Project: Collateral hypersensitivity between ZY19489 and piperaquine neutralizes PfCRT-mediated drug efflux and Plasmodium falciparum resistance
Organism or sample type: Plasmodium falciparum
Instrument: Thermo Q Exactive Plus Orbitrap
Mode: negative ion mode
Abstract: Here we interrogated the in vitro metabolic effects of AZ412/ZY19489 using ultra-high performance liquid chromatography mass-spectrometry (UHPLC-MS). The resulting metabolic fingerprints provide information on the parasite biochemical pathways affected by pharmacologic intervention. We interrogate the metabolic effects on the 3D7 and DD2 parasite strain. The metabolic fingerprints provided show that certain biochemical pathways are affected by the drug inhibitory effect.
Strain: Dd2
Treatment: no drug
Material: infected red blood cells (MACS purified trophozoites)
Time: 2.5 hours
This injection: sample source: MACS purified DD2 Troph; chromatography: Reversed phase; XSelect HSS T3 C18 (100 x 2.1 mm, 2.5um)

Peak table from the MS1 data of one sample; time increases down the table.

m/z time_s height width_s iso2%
389.319 1194 6.9e4 3 -
487.301 1194 4.0e5 5 -
328.250 1194 2.7e5 6 -
486.305 1194 2.3e5 5 -
342.265 1194 1.6e5 7 -
376.246 1194 8.0e4 3 -
424.355 1194 7.6e4 5 -
415.355 1194 7.5e4 11 -
268.228 1194 7.4e4 3 -
421.272 1195 4.5e5 9 -
579.473 1195 1.1e5 3 -
375.251 1195 8.4e4 2 -
314.234 1196 4.6e5 6 -
263.213 1196 3.9e5 5 -
557.491 1196 3.5e5 4 -
528.475 1196 1.0e5 14 -
258.208 1196 9.0e4 10 -
350.921 1196 7.6e4 9 -
290.190 1196 7.0e4 3 -
485.397 1196 4.8e5 4 -
525.392 1196 2.9e5 5 -
422.340 1196 2.3e5 5 -
544.434 1196 2.0e5 4 -
499.376 1196 2.0e5 5 -
501.392 1196 1.9e5 5 -
250.182 1196 1.7e5 7 -
553.423 1196 1.7e5 5 -
531.402 1196 1.6e5 5 -
554.418 1196 1.6e5 3 -
540.402 1196 1.5e5 5 -
529.386 1196 1.4e5 4 -
494.397 1196 1.3e5 7 -
530.418 1196 1.0e5 3 -
499.412 1196 9.4e4 7 -
551.407 1196 9.3e4 4 -
402.264 1196 9.2e4 5 -
481.365 1196 8.5e4 2 -
251.166 1196 8.4e4 6 -
527.371 1196 8.1e4 3 -
495.381 1196 7.8e4 9 -
512.407 1197 6.7e5 4 -
312.180 1197 6.5e5 6 -
503.407 1197 5.6e5 3 -
483.343 1197 4.7e5 4 -
511.376 1197 3.7e5 5 -
410.256 1197 3.6e5 38 -
514.423 1197 3.5e5 4 -
350.217 1197 3.3e5 5 -
273.227 1197 3.1e5 5 -
291.198 1197 2.8e5 4 -
334.209 1197 2.7e5 5 -
581.418 1197 2.2e5 4 -
326.165 1197 2.1e5 5 -
349.221 1197 1.9e5 6 -
584.465 1197 1.9e5 5 -
515.407 1197 1.9e5 7 -
459.345 1197 1.6e5 5 -
389.303 1197 1.5e5 5 -
364.194 1197 1.5e5 5 -
583.434 1197 1.4e5 5 -
582.450 1197 1.3e5 6 -
540.439 1197 1.2e5 3 -
600.460 1197 1.1e5 3 -
542.418 1197 1.1e5 3 -
471.362 1197 1.0e5 5 -
475.290 1197 9.9e4 18 -
562.452 1197 9.9e4 3 -
363.197 1197 8.8e4 3 -
404.266 1197 8.7e4 3 -
443.350 1197 8.5e4 27 -
413.274 1197 8.4e4 7 -
580.434 1197 8.2e4 4 -
642.544 1197 7.9e4 2 -
319.216 1197 7.8e4 4 -
545.381 1197 7.7e4 3 -
454.301 1197 7.5e4 4 -
282.227 1197 7.2e4 3 -
457.329 1197 7.1e4 5 -
403.282 1197 7.0e4 2 -
513.392 1197 6.7e5 6 -
365.282 1197 3.3e5 7 -
390.266 1197 3.2e5 10 -
317.201 1197 2.6e5 5 -
596.465 1197 2.3e5 5 -
588.486 1197 2.1e5 5 -
386.211 1197 1.6e5 6 -
403.255 1197 1.3e5 5 -
624.461 1197 1.2e5 3 -
381.125 1197 1.2e5 5 -
556.434 1197 1.1e5 5 -
598.445 1197 1.1e5 4 -
510.392 1197 9.2e4 5 -
319.198 1197 9.0e4 2 -
316.229 1197 9.0e4 10 -
579.402 1197 8.8e4 3 -
407.204 1197 8.2e4 2 -
594.450 1197 7.4e4 4 -
528.402 1197 7.4e4 3 -
333.255 1197 7.4e4 8 -
509.397 1197 7.2e4 7 -
608.465 1197 7.2e4 3 -
401.258 1198 4.3e5 5 -
644.382 1198 3.9e5 5 -
471.381 1198 3.3e5 7 -
426.323 1198 1.8e5 6 -
586.481 1198 1.4e5 4 -
428.277 1198 1.1e5 6 -
510.428 1198 9.9e4 2 -
919.232 1198 1.7e5 6 -
539.407 1198 1.1e5 6 -
568.433 1198 1.0e5 5 -
400.319 1198 9.7e4 3 -
377.282 1198 7.9e4 74 -
279.245 1199 5.6e5 5 -
487.412 1199 5.3e5 4 -
483.381 1199 1.9e5 7 -
321.255 1199 1.2e5 20 -
307.156 1199 8.4e4 5 -
324.255 1200 2.6e5 7 -
394.308 1200 8.0e4 6 -
565.423 1200 5.8e5 7 -
567.439 1200 1.8e5 6 -
459.113 1200 9.4e4 4 -
385.234 1200 8.8e4 4 -
263.166 1201 6.1e5 5 -
338.234 1201 3.4e5 26 -
292.205 1201 2.9e5 5 -
428.314 1201 2.3e5 6 -
451.355 1201 1.8e5 9 -
426.251 1201 1.7e5 7 -
616.363 1201 1.4e5 4 -
455.277 1201 9.5e4 13 -
294.203 1201 8.8e4 2 -
455.423 1201 8.7e4 11 -
431.256 1201 8.2e4 29 -
313.239 1201 8.1e4 10 -
440.266 1201 8.1e4 8 -
377.259 1201 7.3e4 3 -
341.282 1201 7.2e4 3 -
306.172 1201 6.9e4 6 -
285.219 1201 4.4e5 5 -
388.233 1201 1.9e5 5 -
475.355 1201 1.6e5 5 -
309.255 1201 1.4e5 5 -
431.313 1201 1.0e5 15 -
387.237 1201 1.0e5 3 -
467.277 1201 9.8e4 27 -
617.455 1201 8.4e4 2 -
407.269 1201 7.6e4 3 -
374.219 1201 7.0e4 4 -
370.216 1202 6.5e5 4 34
345.240 1202 3.8e5 5 -
308.224 1202 3.6e5 13 -
421.156 1202 2.5e5 4 -
369.313 1202 2.4e5 7 -
523.412 1202 2.2e5 11 -
271.192 1202 1.4e5 4 -
346.239 1202 1.2e5 10 -
283.192 1202 1.0e5 14 -
388.251 1202 9.5e4 20 -
423.153 1202 7.9e4 2 -
464.303 1202 7.6e4 5 -
661.554 1202 6.9e4 2 -
431.185 1202 2.1e5 5 -
288.197 1202 7.5e4 3 -
413.232 1202 7.1e4 3 -
308.200 1203 5.5e5 6 31
700.989 1203 1.7e5 5 -
414.229 1203 1.1e5 5 -
267.161 1203 8.6e4 4 -
400.250 1203 7.3e4 4 -
386.235 1204 7.8e4 3 -
699.993 1204 7.6e4 3 -
479.386 1205 4.3e5 7 -
357.196 1205 2.9e5 5 -
318.208 1205 2.4e5 14 -
365.318 1205 1.8e5 6 -
336.196 1205 1.2e5 8 -
359.193 1205 9.9e4 4 -
424.308 1205 8.7e4 11 -
496.413 1205 8.3e4 16 -
385.344 1205 7.0e4 3 -
392.245 1205 6.3e5 9 -
387.243 1205 5.4e5 5 27
372.232 1205 5.1e5 7 -
350.234 1205 4.7e5 43 -
397.272 1205 4.4e5 14 -
437.303 1205 3.8e5 46 -
330.208 1205 3.7e5 6 -
336.255 1205 3.1e5 10 -
403.274 1205 2.9e5 8 -
253.218 1205 2.2e5 12 -
373.235 1205 2.1e5 8 -
374.229 1205 1.5e5 6 -
433.271 1205 1.3e5 76 -
474.371 1205 1.1e5 5 -
312.198 1205 8.7e4 2 -
405.271 1205 8.1e4 6 -
418.292 1205 7.6e4 6 -
436.319 1205 7.3e4 2 -
402.286 1205 6.9e4 7 -
359.256 1206 4.7e5 6 -
379.261 1206 3.1e5 26 -
383.329 1206 2.9e5 5 -
306.208 1206 2.8e5 6 -
417.276 1206 1.5e5 51 -
414.261 1206 1.3e5 5 -
375.243 1206 9.8e4 19 -
394.279 1206 9.5e4 9 -
367.297 1206 9.1e4 45 -
431.401 1206 7.6e4 2 -
447.324 1206 7.5e4 5 -
306.046 1206 7.4e4 20 -
430.293 1206 7.3e4 6 -
469.293 1206 7.1e4 10 -
252.197 1206 3.2e5 6 -
385.308 1206 2.8e5 6 -
439.282 1206 2.0e5 32 -
426.287 1206 8.5e4 13 -
353.318 1206 8.5e4 14 -
441.253 1206 8.5e4 5 -
410.275 1206 7.7e4 15 -
375.230 1206 6.9e4 6 -
355.261 1207 6.0e5 9 -
356.281 1207 2.0e5 6 -
295.239 1207 1.9e5 10 -
525.428 1207 1.4e5 19 -
307.203 1207 1.2e5 6 -
388.308 1207 8.2e4 4 -
440.322 1207 6.9e4 10 -
370.261 1208 3.7e5 21 -
288.218 1208 3.4e5 5 -
403.261 1208 1.7e5 13 -
472.413 1208 8.9e4 6 -
264.034 1208 8.5e4 25 -
298.239 1208 8.4e4 12 -
445.308 1208 8.1e4 26 -
361.209 1208 8.1e4 3 -
331.240 1208 7.9e4 4 -
427.246 1208 7.2e4 3 -
430.301 1208 7.0e4 15 -
483.308 1208 7.0e4 15 -
297.219 1208 6.4e5 7 -
283.239 1208 4.0e5 6 -
422.340 1208 1.5e5 6 -
526.459 1208 1.2e5 48 -
393.349 1208 1.1e5 7 -
403.307 1208 1.1e5 21 -
464.322 1208 1.0e5 9 -
335.271 1209 4.2e5 14 -
919.232 1209 3.7e5 5 -
359.212 1209 2.5e5 6 -
344.224 1209 2.1e5 14 -
319.216 1209 1.5e5 5 -
429.326 1209 1.5e5 6 -
327.218 1209 1.2e5 5 -
416.277 1209 1.0e5 21 -
405.240 1209 7.3e4 4 -
345.219 1209 7.1e4 30 -
422.256 1209 2.8e5 8 -
484.376 1209 2.1e5 6 -
429.334 1209 1.7e5 29 -
386.292 1209 1.7e5 6 -
400.290 1209 1.3e5 13 -
400.208 1209 1.2e5 5 -
434.292 1209 7.4e4 3 -
441.407 1209 7.2e4 7 -
405.290 1209 7.0e4 3 -
459.203 1210 8.2e4 4 -
408.276 1210 4.7e5 9 -
398.211 1210 3.7e5 5 -
250.145 1210 3.1e5 10 -
470.397 1210 2.8e5 7 -
391.261 1210 2.0e5 47 -
451.282 1210 2.0e5 46 -
419.329 1210 1.2e5 29 -
396.234 1210 9.6e4 3 -
527.444 1210 9.1e4 10 -
390.262 1210 8.5e4 2 -
494.397 1210 7.7e4 4 -
342.249 1210 7.1e4 5 -
357.240 1211 5.9e5 6 -
302.234 1211 5.7e5 5 -
527.434 1211 3.1e5 4 -
441.298 1211 2.8e5 13 -
490.366 1211 1.3e5 3 -
397.230 1211 1.2e5 4 -
371.234 1211 1.0e5 5 -
326.209 1211 1.0e5 4 -
333.196 1211 1.0e5 4 -
293.143 1211 9.5e4 4 -
457.329 1211 7.8e4 13 -
408.259 1211 7.3e4 3 -
426.877 1212 5.3e5 5 -
432.868 1212 3.4e5 5 -
492.890 1212 2.8e5 5 -
316.908 1212 1.5e5 4 -
320.902 1212 9.0e4 3 -
486.898 1212 4.2e5 5 -
425.339 1212 3.2e5 13 -
334.180 1212 2.2e5 8 -
418.293 1212 2.1e5 5 -
318.905 1212 2.0e5 5 -
466.848 1212 1.8e5 5 -
464.851 1212 1.7e5 5 -
548.444 1212 1.2e5 3 -
255.197 1212 1.2e5 21 -
356.301 1212 1.0e5 4 -
386.275 1212 1.0e5 9 -
387.324 1212 9.2e4 14 -
468.845 1212 9.2e4 3 -
434.865 1212 9.1e4 2 -
276.054 1212 8.5e4 21 -
410.303 1212 8.2e4 11 -
462.854 1212 8.1e4 3 -
466.282 1212 7.9e4 14 -
474.880 1212 7.7e4 2 -
448.272 1212 7.3e4 20 -
635.549 1213 2.4e5 5 -
493.402 1213 8.3e4 3 -
402.266 1213 2.6e5 10 -
390.249 1213 2.0e5 6 -
440.258 1213 1.4e5 17 -
355.269 1213 1.1e5 6 -
389.252 1213 8.5e4 3 -
542.454 1213 7.9e4 17 -
422.311 1213 7.6e4 6 -
377.295 1213 7.4e4 8 -
416.302 1213 7.3e4 3 -
267.216 1213 7.3e4 7 -
374.255 1213 7.3e4 3 -
476.357 1214 2.5e5 5 -
433.346 1214 2.4e5 7 -
346.240 1214 7.3e4 6 -
427.282 1214 6.4e5 11 -
477.353 1214 4.6e5 5 -
515.332 1214 2.6e5 5 -
254.249 1214 1.6e5 5 -
364.261 1214 1.5e5 6 -
656.561 1214 7.1e4 3 -
262.182 1215 6.6e5 5 -
265.181 1215 5.2e5 5 -
337.287 1215 3.7e5 5 -
264.164 1215 2.3e5 4 -
406.261 1215 2.2e5 64 -
373.263 1215 1.9e5 5 -
403.238 1215 1.8e5 9 -
345.240 1215 1.7e5 7 -
447.287 1215 1.4e5 65 -
514.336 1215 1.3e5 5 -
692.524 1215 1.2e5 3 -
333.232 1215 9.6e4 15 -
420.296 1215 7.9e4 28 -
654.544 1216 6.4e5 3 -
439.355 1216 4.3e5 6 -
451.319 1216 3.6e5 20 -
567.439 1216 2.0e5 4 -
315.230 1216 1.9e5 6 -
455.314 1216 1.7e5 50 -
320.308 1216 1.6e5 5 -
371.248 1216 1.6e5 6 -
497.397 1216 1.2e5 10 -
477.298 1216 1.2e5 65 -
351.206 1216 1.0e5 5 -
391.297 1216 9.9e4 6 -
455.269 1216 8.1e4 49 -
441.261 1216 7.2e4 19 -
489.298 1216 7.1e4 26 -
328.250 1216 4.0e5 11 -
296.224 1216 3.2e5 14 -
509.360 1216 2.8e5 5 -
513.391 1216 1.4e5 5 -
257.176 1216 1.2e5 5 -
491.313 1216 1.1e5 53 -
313.079 1216 1.1e5 3 -
345.203 1216 9.1e4 4 -
380.329 1216 9.0e4 5 -
269.249 1216 8.7e4 24 -
426.287 1216 8.3e4 37 -
427.274 1216 7.7e4 4 -
473.302 1216 7.4e4 26 -
376.250 1217 2.6e5 13 -
565.423 1217 2.4e5 4 -
425.259 1217 1.7e5 9 -
498.291 1217 1.5e5 5 -
469.438 1217 1.3e5 20 -
562.423 1217 1.1e5 5 -
362.230 1217 1.1e5 4 -
304.169 1217 8.9e4 3 -
495.308 1217 8.7e4 55 -
430.281 1217 8.1e4 3 -
332.260 1217 7.3e4 2 -
331.233 1217 7.2e4 6 -
474.263 1217 7.2e4 2 -
465.370 1217 4.1e5 5 -
405.277 1217 3.6e5 28 -
467.313 1217 2.4e5 15 -
365.318 1217 1.8e5 6 -
351.302 1217 1.4e5 5 -
366.277 1217 9.1e4 12 -
